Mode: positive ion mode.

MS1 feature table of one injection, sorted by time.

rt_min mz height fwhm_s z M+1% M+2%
15.63 525.532 1.6e1 3 - - -
15.64 576.554 5.1e1 14 - - -
15.64 522.508 3.5e1 4 - - -
15.64 560.524 3.3e1 13 - - -
15.64 664.663 2.8e1 3 - - -
15.64 553.573 2.4e1 3 - - -
15.64 586.546 2.2e1 3 - - -
15.64 688.684 2.1e1 5 - - -
15.64 513.523 1.4e1 4 - - -
15.64 112.085 1.3e1 4 - - -
15.64 684.165 1.3e1 5 - - -
15.64 480.459 1.2e1 6 - - -
15.64 504.456 1.2e1 7 - - -
15.64 616.578 2.9e1 5 - - -
15.64 182.193 1.5e1 6 - - -
15.64 156.990 1.5e1 4 - - -
15.65 554.576 4.7e1 13 - - -
15.65 520.495 2.8e1 5 - - -
15.65 475.244 1.8e1 5 - - -
15.66 604.592 4.7e1 6 - - -
15.66 636.642 4.5e1 2 - - -
15.66 540.547 4.1e1 8 - - -
15.66 630.599 3.1e1 9 - - -
15.66 647.633 2.5e1 12 - - -
15.66 676.680 2.2e1 3 - - -
15.66 542.213 2.2e1 2 - - -
15.66 286.918 1.6e1 7 - - -
15.66 450.278 1.5e1 4 - - -
15.67 407.326 2.7e1 4 - - -
15.67 508.485 2.6e1 7 - - -
15.67 337.278 2.3e1 6 - - -
15.67 572.530 2.1e1 5 - - -
15.68 622.633 4.4e1 11 1 59 -
15.68 602.565 3.6e1 13 - - -
15.68 498.508 3.1e1 5 - - -
15.68 647.653 2.1e1 6 - - -
15.68 690.706 1.9e1 4 - - -
15.68 615.567 1.4e1 5 - - -
15.68 273.176 1.3e1 10 - - -
15.69 145.958 4.5e1 11 - - -
15.69 223.992 4.5e1 5 - - -
15.69 522.501 3.5e1 6 - - -
15.69 561.531 1.6e1 5 - - -
15.69 117.961 1.6e1 5 - - -
15.69 314.283 5.0e1 3 - - -
15.69 551.539 2.8e1 6 - - -
15.69 165.999 1.9e1 3 - - -
15.69 641.142 1.6e1 6 - - -
15.70 663.666 2.6e1 4 - - -
15.71 564.556 5.9e1 25 - - -
15.71 648.655 3.8e1 6 - - -
15.71 664.689 3.1e1 6 - - -
15.71 553.559 2.9e1 4 - - -
15.71 658.636 2.8e1 8 - - -
15.71 546.513 2.6e1 6 - - -
15.71 520.485 2.4e1 5 - - -
15.71 435.249 1.9e1 8 - - -
15.71 583.620 1.5e1 4 - - -
15.71 514.560 1.4e1 4 - - -
15.71 927.277 1.2e1 4 - - -
15.72 365.273 4.8e1 7 - - -
15.72 763.452 4.8e1 5 - - -
15.72 548.529 3.7e1 7 - - -
15.72 651.663 2.0e1 5 - - -
15.72 533.490 1.8e1 7 - - -
15.72 671.630 1.7e1 5 - - -
15.72 626.216 1.5e1 4 - - -
15.73 608.626 5.5e1 6 - - -
15.73 591.566 2.6e1 3 - - -
15.73 549.524 2.6e1 5 - - -
15.73 475.251 2.2e1 14 - - -
15.73 453.788 1.9e1 5 - - -
15.73 670.642 1.4e1 5 - - -
15.73 100.958 1.3e1 5 - - -
15.74 141.001 5.2e1 7 - - -
15.74 608.617 4.7e1 6 - - -
15.74 186.986 3.2e1 12 - - -
15.74 136.025 3.0e1 7 - - -
15.74 532.484 2.2e1 3 - - -
15.74 709.126 1.6e1 3 - - -
15.74 582.242 1.5e1 8 - - -
15.75 592.582 5.9e1 8 - - -
15.75 140.996 5.6e1 18 - - -
15.75 112.520 5.3e1 4 - - -
15.75 620.617 4.4e1 13 - - -
15.75 556.580 2.3e1 6 - - -
15.75 680.680 2.0e1 4 - - -
15.75 449.268 3.2e1 3 - - -
15.75 506.470 2.8e1 5 - - -
15.75 498.504 2.5e1 5 - - -
15.75 772.506 1.9e1 4 - - -
15.75 505.450 1.1e1 6 - - -
15.76 144.990 6.1e1 5 - - -
15.76 141.987 5.1e1 8 - - -
15.76 616.586 4.3e1 9 - - -
15.76 100.011 3.7e1 4 - - -
15.76 602.575 3.5e1 4 - - -
15.76 471.261 2.6e1 10 - - -
15.76 569.593 2.1e1 6 - - -
15.76 603.570 2.0e1 8 - - -
15.76 647.639 1.9e1 4 - - -
15.76 661.654 1.8e1 8 - - -
15.76 697.161 1.4e1 4 - - -
15.76 110.018 1.2e1 3 - - -
15.77 356.194 3.5e1 2 - - -
15.77 605.587 2.8e1 15 - - -
15.77 672.657 2.7e1 6 - - -
15.77 577.563 2.4e1 7 - - -
15.77 422.189 1.7e1 4 - - -
15.77 517.443 1.4e1 4 - - -
15.78 538.537 5.3e1 10 - - -
15.78 529.259 4.3e1 9 - - -
15.78 610.626 3.9e1 4 - - -
15.78 634.642 3.8e1 5 - - -
15.78 567.578 3.4e1 4 - - -
15.78 563.528 3.1e1 4 - - -
15.78 101.509 3.0e1 13 - - -
15.78 572.546 1.8e1 4 - - -
15.78 615.551 1.8e1 3 - - -
15.78 645.623 1.6e1 10 - - -
15.79 562.537 5.0e1 4 - - -
15.79 554.567 4.8e1 4 - - -
15.79 540.557 4.8e1 7 - - -
15.79 568.588 4.6e1 5 - - -
15.79 632.624 4.2e1 4 - - -
15.79 646.625 3.6e1 5 - - -
15.79 638.670 3.2e1 5 - - -
15.79 399.226 3.0e1 5 - - -
15.79 516.332 1.2e1 4 - - -
15.79 140.968 1.1e1 5 - - -
15.79 456.469 1.1e1 6 - - -
15.80 632.612 4.9e1 13 - - -
15.80 548.518 4.2e1 5 - - -
15.80 579.582 3.0e1 3 - - -
15.80 674.662 2.8e1 5 - - -
15.80 688.682 2.7e1 8 - - -
15.80 384.353 2.7e1 8 - - -
15.80 494.476 2.6e1 6 - - -
15.80 623.636 2.5e1 3 - - -
15.80 549.531 2.5e1 5 - - -
15.80 589.570 2.3e1 4 - - -
15.80 138.977 2.1e1 10 - - -
15.80 492.463 1.8e1 3 - - -
15.80 521.489 1.6e1 4 - - -
15.80 522.503 3.9e1 9 - - -
15.80 624.647 3.7e1 10 - - -
15.80 636.659 3.7e1 4 - - -
15.80 496.492 3.1e1 20 - - -
15.80 668.611 1.7e1 6 - - -
15.81 582.604 4.1e1 5 - - -
15.81 526.536 4.1e1 16 - - -
15.81 650.651 3.1e1 6 - - -
15.81 508.492 3.1e1 7 - - -
15.81 565.556 2.9e1 4 - - -
15.81 171.158 1.2e1 3 - - -
15.81 101.963 1.0e1 6 - - -
15.82 636.641 4.2e1 5 - - -
15.82 534.507 3.0e1 6 - - -
15.82 676.674 2.6e1 5 - - -
15.82 165.997 2.0e1 5 - - -
15.82 114.016 1.4e1 9 - - -
15.82 514.531 1.3e1 7 - - -
15.83 607.610 3.4e1 6 - - -
15.83 574.543 2.9e1 11 - - -
15.83 495.470 1.3e1 5 - - -
15.84 540.547 4.8e1 6 - - -
15.84 602.579 3.8e1 3 - - -
15.84 644.607 3.5e1 9 - - -
15.84 149.031 1.1e1 9 - - -
15.85 485.304 3.5e1 7 - - -
15.85 314.276 3.4e1 5 - - -
15.85 574.532 3.2e1 5 - - -
15.85 688.695 2.5e1 4 - - -
15.85 102.131 2.1e1 8 - - -
15.85 547.499 1.6e1 6 - - -
15.85 545.479 1.5e1 3 - - -
15.85 470.475 1.4e1 6 - - -
15.86 568.591 5.2e1 6 - - -
15.86 608.621 4.7e1 7 - - -
15.86 662.669 3.7e1 16 - - -
15.86 245.887 3.2e1 6 - - -
15.86 927.260 1.9e1 7 1 68 -
15.86 624.647 4.7e1 6 - - -
15.86 563.545 2.9e1 15 - - -
15.86 337.276 2.5e1 12 - - -
15.86 617.596 1.9e1 5 - - -
15.86 612.658 1.9e1 5 - - -
15.87 646.636 4.2e1 12 - - -
15.87 596.621 3.8e1 6 - - -
15.87 676.684 2.9e1 3 - - -
15.87 674.654 2.7e1 8 - - -
15.87 586.537 2.4e1 4 - - -
15.87 217.106 1.3e1 5 - - -
15.87 709.133 1.2e1 7 - - -
15.87 732.744 1.1e1 10 - - -
15.88 594.602 5.7e1 7 - - -
15.88 380.216 4.9e1 4 - - -
15.88 588.552 3.6e1 12 - - -
15.88 714.700 1.3e1 6 - - -
15.89 634.632 5.3e1 19 1 59 -
